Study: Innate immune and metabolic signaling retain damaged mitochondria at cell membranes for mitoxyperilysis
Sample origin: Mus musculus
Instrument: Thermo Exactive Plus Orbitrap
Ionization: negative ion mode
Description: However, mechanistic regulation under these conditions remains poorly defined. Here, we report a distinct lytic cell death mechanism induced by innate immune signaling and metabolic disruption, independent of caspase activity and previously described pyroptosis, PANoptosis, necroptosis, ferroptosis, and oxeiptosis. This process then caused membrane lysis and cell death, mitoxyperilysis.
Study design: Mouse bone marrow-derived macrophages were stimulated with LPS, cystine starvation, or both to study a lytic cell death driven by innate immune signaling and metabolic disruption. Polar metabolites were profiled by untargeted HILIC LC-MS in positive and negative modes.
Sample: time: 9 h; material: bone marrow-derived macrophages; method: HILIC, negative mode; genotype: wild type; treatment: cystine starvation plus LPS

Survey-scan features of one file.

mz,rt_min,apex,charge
232.9245,42.64,1.4e5,-
788.5480,42.64,5.8e4,-
99.0063,42.68,5.2e4,-
176.9836,42.68,4.7e4,-
843.9931,42.73,4.3e4,2
236.1765,42.77,5.1e4,-
136.9668,42.77,4.2e4,-
813.9807,42.77,3.8e4,1
250.9812,42.81,7.2e4,-
208.9346,42.85,2.2e5,-
286.9116,42.85,9.2e4,-
125.8998,42.94,7.7e5,-
76.9697,42.94,2.3e5,-
682.2856,42.98,3.8e4,1
193.1709,43.06,4.0e4,-
710.3165,43.23,9.2e4,1
738.3474,43.40,1.6e5,-
739.3507,43.53,5.6e4,-
136.9668,43.66,3.9e4,-
136.9668,43.91,4.5e4,-
187.8610,44.16,3.6e5,-
189.8581,44.16,2.2e5,-
141.8681,44.20,1.4e5,-
143.8651,44.20,7.4e4,-
148.9065,44.84,4.3e4,-
